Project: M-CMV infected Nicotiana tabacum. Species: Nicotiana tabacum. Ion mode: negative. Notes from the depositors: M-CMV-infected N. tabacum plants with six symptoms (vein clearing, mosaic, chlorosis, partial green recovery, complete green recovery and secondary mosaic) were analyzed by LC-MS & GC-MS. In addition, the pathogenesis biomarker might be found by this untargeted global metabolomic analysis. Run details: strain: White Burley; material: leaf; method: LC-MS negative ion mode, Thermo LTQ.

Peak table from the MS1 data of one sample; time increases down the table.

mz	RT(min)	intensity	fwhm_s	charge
359.0	4.31	7.6e2	10	-
645.4	4.31	7.6e2	4	-
561.6	4.31	7.5e2	4	-
559.5	4.31	7.2e2	4	-
467.6	4.31	6.8e2	2	-
267.0	4.32	1.3e3	7	-
646.7	4.32	6.9e2	7	-
626.5	4.32	6.8e2	8	-
538.3	4.32	6.8e2	9	-
334.7	4.32	1.8e3	6	-
379.1	4.32	1.1e3	6	-
770.6	4.32	6.7e2	6	-
716.0	4.33	1.1e3	3	-
246.2	4.33	9.3e2	16	-
343.2	4.33	9.1e2	15	-
347.1	4.33	6.8e2	7	-
317.7	4.34	1.2e3	4	-
643.3	4.34	1.2e3	2	1
258.9	4.34	9.4e2	6	-
724.4	4.34	9.3e2	4	-
696.1	4.34	7.3e2	6	-
471.0	4.35	3.5e3	3	1
383.0	4.35	2.1e3	2	-
373.2	4.35	1.8e3	4	-
282.4	4.35	1.5e3	9	-
331.1	4.35	1.2e3	9	-
418.5	4.35	9.0e2	14	-
961.0	4.35	8.1e2	2	-
689.5	4.35	7.6e2	6	-
679.2	4.35	6.9e2	8	-
380.9	4.35	6.7e2	5	-
257.1	4.36	1.9e3	2	-
660.5	4.36	1.3e3	5	-
252.5	4.36	1.0e3	4	-
652.4	4.36	7.2e2	2	-
339.3	4.36	6.9e2	6	-
445.3	4.37	1.7e3	2	-
690.8	4.37	1.1e3	3	1
416.9	4.37	7.9e2	4	-
687.6	4.37	1.3e3	4	1
296.6	4.37	8.9e2	8	-
432.6	4.37	7.8e2	6	-
534.8	4.37	7.3e2	7	-
475.5	4.37	7.0e2	2	-
437.1	4.37	6.8e2	8	-
609.4	4.38	2.1e3	3	1
182.1	4.38	1.9e3	11	-
835.5	4.38	1.8e3	2	1
323.2	4.38	1.7e3	3	-
826.0	4.38	1.1e3	5	1
387.0	4.38	9.2e2	18	-
761.4	4.38	8.7e2	2	1
400.5	4.38	7.5e2	3	-
631.5	4.38	6.8e2	4	-
709.3	4.39	3.2e3	6	1
349.2	4.39	2.2e3	3	-
371.2	4.39	1.9e3	3	-
714.6	4.39	7.2e2	7	-
633.6	4.39	6.9e2	3	-
869.0	4.39	6.8e2	5	-
857.2	4.40	9.4e2	4	-
519.4	4.40	8.8e2	11	-
406.7	4.40	7.3e2	7	-
579.4	4.40	7.2e2	4	-
607.2	4.40	6.6e2	10	-
365.1	4.41	4.5e3	2	1
367.1	4.41	2.6e3	3	-
682.4	4.41	1.6e3	4	-
703.5	4.41	1.6e3	3	-
449.2	4.41	1.5e3	11	-
786.5	4.41	1.1e3	3	1
516.2	4.41	1.0e3	3	-
426.7	4.41	9.4e2	3	-
451.3	4.41	8.5e2	11	-
518.5	4.41	7.9e2	6	-
554.5	4.41	7.9e2	5	-
717.3	4.41	7.8e2	6	-
865.5	4.41	6.8e2	5	-
741.3	4.41	6.7e2	5	-
413.0	4.41	5.9e3	3	1
435.0	4.41	3.1e3	2	1
725.5	4.41	2.1e3	3	-
392.1	4.41	1.8e3	2	-
412.2	4.41	1.7e3	3	-
293.1	4.41	1.6e3	2	-
664.3	4.41	1.1e3	6	1
448.9	4.41	1.1e3	5	-
206.3	4.41	1.1e3	13	-
409.2	4.41	1.0e3	10	-
317.3	4.41	8.6e2	13	-
517.5	4.41	8.2e2	8	-
739.1	4.41	7.5e2	6	-
669.5	4.41	7.5e2	7	-
629.7	4.41	7.5e2	7	-
671.6	4.42	1.3e3	3	-
708.3	4.42	9.3e2	9	-
414.1	4.42	8.9e2	5	-
755.0	4.42	7.5e2	3	-
862.4	4.42	7.5e2	4	-
824.4	4.42	6.9e2	8	-
236.4	4.42	6.8e2	5	-
825.4	4.43	5.6e3	2	1
401.2	4.43	3.2e3	2	-
847.5	4.43	1.7e3	4	1
864.6	4.43	8.1e2	4	-
522.7	4.43	7.5e2	7	-
280.6	4.43	7.1e2	2	-
417.1	4.44	1.2e3	3	-
645.4	4.44	1.1e3	2	-
869.5	4.44	8.5e2	2	1
333.2	4.44	8.3e2	3	-
291.0	4.44	7.3e2	11	-
327.3	4.45	5.9e3	3	-
715.2	4.45	2.1e3	2	-
828.4	4.45	8.3e2	7	-
711.3	4.45	7.3e2	8	-
793.3	4.45	6.9e2	5	-
390.2	4.45	2.9e3	2	-
568.9	4.45	2.3e3	2	-
723.3	4.45	1.3e3	15	-
272.5	4.45	9.6e2	3	-
583.1	4.45	8.7e2	5	-
619.4	4.45	7.9e2	3	-
388.5	4.45	7.3e2	3	-
144.2	4.46	3.7e3	56	-
353.3	4.46	2.7e3	2	1
391.2	4.46	1.4e3	3	-
232.1	4.46	1.2e3	16	-
853.3	4.46	1.2e3	4	1
618.7	4.46	1.1e3	3	-
208.1	4.46	8.9e2	9	-
524.7	4.46	8.6e2	11	-
600.7	4.46	8.4e2	4	-
808.3	4.46	7.5e2	5	1
731.5	4.46	7.2e2	8	-
797.3	4.46	7.1e2	7	-
459.3	4.46	6.9e2	3	-
111.2	4.47	4.4e3	7	-
351.4	4.47	1.8e3	3	-
352.4	4.47	1.3e3	2	-
410.9	4.47	1.3e3	5	-
721.3	4.47	1.2e3	4	-
660.4	4.47	1.2e3	3	1
362.2	4.47	1.1e3	2	-
726.5	4.47	8.5e2	3	-
623.3	4.47	7.8e2	2	-
822.1	4.47	7.1e2	5	-
434.1	4.47	6.8e2	6	-
326.2	4.47	6.6e2	4	-
517.2	4.48	1.2e3	4	-
714.9	4.48	1.2e3	2	-
400.7	4.48	8.7e2	3	-
440.2	4.48	8.6e2	12	-
395.1	4.49	2.4e3	3	-
826.0	4.49	1.6e3	3	1
498.5	4.49	7.7e2	6	-
747.5	4.49	7.1e2	11	-
307.3	4.49	4.3e3	2	-
305.3	4.49	3.1e3	4	1
477.3	4.49	1.4e3	4	-
389.0	4.49	8.5e2	7	-
398.6	4.49	8.1e2	4	-
493.3	4.49	8.1e2	5	-
627.1	4.49	7.9e2	18	-
341.1	4.49	7.5e2	7	-
490.3	4.49	6.9e2	6	-
304.4	4.49	6.9e2	6	-
659.4	4.50	7.9e2	15	-
738.8	4.50	7.0e2	5	-
801.4	4.51	1.0e3	3	-
420.9	4.51	1.0e3	4	-
238.3	4.51	9.7e2	4	-
851.3	4.51	9.3e2	4	-
691.3	4.51	8.4e2	3	-
478.4	4.51	8.3e2	3	-
519.1	4.51	8.1e2	4	-
732.3	4.51	7.9e2	3	1
484.7	4.51	7.8e2	11	-
607.4	4.51	7.0e2	5	-
412.2	4.51	6.9e2	3	-
454.6	4.51	6.7e2	10	-
327.3	4.52	4.8e3	6	1
456.5	4.52	4.8e3	2	1
578.1	4.52	7.7e2	2	-
288.9	4.52	7.4e2	21	-
373.7	4.52	7.4e2	8	-
500.6	4.52	7.4e2	9	-
409.4	4.53	2.7e3	2	1
621.4	4.53	2.2e3	2	1
725.1	4.53	1.2e3	4	-
537.2	4.53	1.0e3	10	-
546.6	4.53	9.8e2	7	-
841.0	4.53	3.6e3	4	1
690.6	4.53	9.0e2	4	-
678.6	4.53	7.6e2	3	-
332.9	4.53	7.2e2	5	-
515.2	4.53	7.0e2	10	-
314.1	4.53	6.8e2	7	-
317.5	4.54	7.9e2	10	-
362.4	4.54	7.9e2	11	-
